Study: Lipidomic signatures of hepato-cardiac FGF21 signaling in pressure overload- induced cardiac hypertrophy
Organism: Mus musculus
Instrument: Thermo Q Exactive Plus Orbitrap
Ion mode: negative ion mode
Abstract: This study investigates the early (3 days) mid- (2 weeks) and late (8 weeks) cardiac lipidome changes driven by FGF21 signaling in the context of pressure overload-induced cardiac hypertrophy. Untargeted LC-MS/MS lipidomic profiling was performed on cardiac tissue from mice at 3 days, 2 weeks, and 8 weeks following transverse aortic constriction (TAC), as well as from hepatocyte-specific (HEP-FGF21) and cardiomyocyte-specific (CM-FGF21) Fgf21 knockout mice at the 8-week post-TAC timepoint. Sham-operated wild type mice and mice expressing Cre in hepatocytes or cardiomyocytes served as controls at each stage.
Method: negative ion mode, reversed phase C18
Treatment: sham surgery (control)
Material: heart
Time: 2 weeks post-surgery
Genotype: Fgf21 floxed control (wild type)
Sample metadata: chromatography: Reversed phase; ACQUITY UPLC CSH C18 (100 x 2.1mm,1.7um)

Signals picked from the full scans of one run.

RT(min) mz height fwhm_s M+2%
9.90 343.853 8.9e4 15 -
9.90 379.021 7.4e4 33 -
9.90 485.025 7.2e4 223 -
9.90 591.048 6.6e4 28 -
9.92 291.007 1.5e5 31 -
9.92 429.037 9.2e4 33 -
9.92 187.977 9.2e4 24 -
9.92 206.972 7.6e4 27 -
9.92 367.020 7.4e4 28 -
9.92 183.006 7.2e4 40 -
9.92 597.019 6.7e4 71 -
9.93 337.030 1.2e5 38 -
9.93 307.002 7.0e4 35 -
9.93 266.990 6.6e4 51 -
9.94 341.004 1.4e5 64 -
9.94 233.004 1.3e5 67 -
9.94 332.998 9.3e4 72 -
9.94 162.998 9.2e4 35 -
9.94 794.571 6.6e4 11 -
9.96 247.000 1.2e5 65 -
9.96 209.004 1.1e5 32 -
9.96 276.992 8.3e4 25 -
9.98 230.988 8.7e4 8 -
9.99 405.017 1.1e5 61 -
9.99 235.000 9.6e4 40 -
9.99 313.012 6.5e4 37 -
10.00 308.998 9.8e4 37 -
10.02 905.441 1.2e5 7 -
10.02 722.504 1.0e5 7 -
10.02 190.993 7.7e4 36 -
10.02 895.618 7.4e4 16 -
10.02 601.031 7.6e4 64 -
10.02 1063.401 7.2e4 7 -
10.02 818.593 6.2e4 14 -
10.03 501.036 8.8e4 25 -
10.03 212.997 8.3e4 4 -
10.03 411.010 6.7e4 12 -
10.03 449.007 6.6e4 53 -
10.03 317.007 6.4e4 21 -
10.04 381.020 9.1e4 65 -
10.05 567.028 6.7e4 65 -
10.05 435.028 6.6e4 38 -
10.06 595.023 8.0e4 29 -
10.06 367.004 7.9e4 43 -
10.06 890.466 6.8e4 12 -
10.07 834.528 2.7e5 18 -
10.07 762.546 2.6e5 12 -
10.07 869.473 2.4e5 10 -
10.07 477.038 8.3e4 23 -
10.07 157.900 7.9e4 20 -
10.07 891.469 7.0e4 22 -
10.07 525.019 6.9e4 47 -
10.07 541.051 6.6e4 62 -
10.07 535.022 6.5e4 32 -
10.07 537.039 6.3e4 11 -
10.09 770.551 2.8e5 10 -
10.09 230.988 7.5e4 7 -
10.09 555.029 6.8e4 10 -
10.09 182.986 6.8e4 39 -
10.09 195.007 6.7e4 23 -
10.09 331.022 6.6e4 8 -
10.10 835.531 1.4e5 15 -
10.10 637.033 7.0e4 25 -
10.10 235.003 6.5e4 11 -
10.12 864.471 2.8e5 9 -
10.12 180.991 7.3e4 64 -
10.12 573.038 7.3e4 97 -
10.12 587.036 6.9e4 25 -
10.12 910.432 6.7e4 12 -
10.12 427.041 6.6e4 19 -
10.13 763.550 1.3e5 12 -
10.13 513.019 7.7e4 56 -
10.13 643.041 7.3e4 71 -
10.13 299.016 7.2e4 18 -
10.13 409.015 6.9e4 6 -
10.13 507.028 6.7e4 69 -
10.13 613.051 6.6e4 7 -
10.14 815.629 8.3e4 17 -
10.14 221.004 7.0e4 28 -
10.14 605.026 6.6e4 12 -
10.15 801.566 2.1e5 11 -
10.15 399.011 7.6e4 40 -
10.15 909.432 7.3e4 10 -
10.15 870.475 6.9e4 5 -
10.16 445.032 7.7e4 29 -
10.16 675.047 6.9e4 202 -
10.16 721.052 6.6e4 5 -
10.16 587.053 6.4e4 22 -
10.17 810.567 1.4e5 12 -
10.17 912.431 1.2e5 12 -
10.17 842.465 8.0e4 6 -
10.17 509.044 7.0e4 28 -
10.17 541.031 6.9e4 67 -
10.17 267.010 6.8e4 12 -
10.17 477.018 6.8e4 28 -
10.17 557.026 6.6e4 189 -
10.17 605.044 6.2e4 27 -
10.18 698.504 1.1e5 8 -
10.18 152.996 1.1e5 32 -
10.18 547.022 9.0e4 54 -
10.18 212.997 7.6e4 6 -
10.18 565.012 7.2e4 64 -
10.18 647.053 6.8e4 128 -
10.18 641.045 6.4e4 42 -
10.19 784.551 8.0e4 14 -
10.19 665.044 6.6e4 64 -
10.19 215.013 6.6e4 32 -
10.19 481.333 6.4e4 38 -
10.19 355.003 6.3e4 7 -
10.20 230.988 8.1e4 11 -
10.20 517.031 7.0e4 123 -
10.20 493.031 6.6e4 10 -
10.20 331.003 6.6e4 63 -
10.22 298.996 8.1e4 54 -
10.23 345.018 6.3e4 26 -
10.25 262.995 9.0e4 69 -
10.25 187.106 8.4e4 67 -
10.25 1064.399 7.1e4 11 -
10.25 483.046 7.0e4 68 -
10.25 255.006 6.5e4 67 -
10.26 940.488 9.7e4 9 -
10.26 248.999 6.9e4 32 -
10.26 399.027 6.5e4 27 -
10.27 481.030 7.0e4 24 -
10.28 413.006 7.6e4 28 -
10.28 397.011 6.5e4 68 -
10.29 860.544 6.8e4 10 -
10.29 327.008 6.5e4 19 -
10.31 243.953 8.6e4 12 -
10.31 319.003 8.3e4 65 -
10.31 715.426 7.6e4 9 -
10.31 593.044 7.1e4 64 -
10.32 198.864 2.4e5 13 -
10.32 301.956 1.2e5 16 -
10.32 205.009 9.5e4 65 -
10.32 161.912 7.1e4 24 -
10.33 355.020 1.6e5 66 -
10.33 226.994 1.4e5 28 -
10.33 245.004 8.7e4 13 -
10.33 869.613 7.7e4 16 -
10.33 820.587 6.7e4 9 -
10.33 953.485 6.3e4 10 -
10.34 353.025 8.8e4 26 -
10.34 256.906 7.2e4 21 -
10.34 271.001 6.4e4 27 -
10.35 259.901 1.7e5 13 -
10.35 359.846 1.3e5 11 -
10.35 867.623 7.2e4 11 -
10.35 336.994 7.1e4 69 -
10.35 607.024 6.5e4 8 -
10.36 314.861 1.1e5 13 -
10.36 340.860 7.2e4 14 -
10.36 841.617 7.1e4 16 -
10.36 244.917 6.5e4 10 -
10.37 332.827 1.7e5 11 -
10.37 202.856 1.2e5 19 -
10.37 307.002 6.5e4 33 -
10.38 215.845 2.7e5 14 -
10.38 199.850 1.7e5 12 -
10.38 868.609 1.1e5 15 -
10.38 818.572 1.1e5 10 -
10.38 173.925 8.4e4 20 -
10.38 356.908 8.1e4 10 -
10.38 349.817 6.8e4 6 -
10.38 229.861 6.6e4 12 -
10.38 401.881 6.3e4 9 -
10.40 840.614 1.4e5 15 -
10.40 287.904 1.1e5 12 -
10.40 890.630 8.7e4 9 -
10.40 230.988 8.6e4 4 -
10.40 344.998 7.1e4 21 -
10.40 770.573 6.8e4 12 -
10.41 206.972 1.0e5 19 -
10.41 209.004 9.6e4 24 -
10.41 1013.544 6.6e4 9 -
10.42 726.546 2.8e5 9 -
10.42 341.858 2.2e5 13 -
10.42 695.505 1.2e5 20 -
10.42 343.854 8.3e4 16 -
10.42 178.977 6.8e4 20 -
10.43 180.972 7.4e4 16 -
10.44 230.988 7.1e4 9 -
10.45 790.589 1.2e5 11 -
10.45 289.012 6.6e4 31 -
10.46 712.530 1.6e5 11 -
10.46 483.009 7.9e4 64 -
10.46 834.604 7.6e4 15 -
10.46 313.012 7.0e4 30 -
10.47 187.977 6.7e4 16 -
10.49 244.985 6.3e4 22 -
10.51 810.528 7.7e4 11 -
10.51 1029.539 7.5e4 10 -
10.51 367.020 6.8e4 28 -
10.51 533.006 6.3e4 10 -
10.52 220.887 2.1e5 5 -
10.52 890.471 1.0e5 9 -
10.52 511.040 9.6e4 7 -
10.53 913.445 1.1e5 6 -
10.53 820.602 8.7e4 18 -
10.53 363.010 7.1e4 68 -
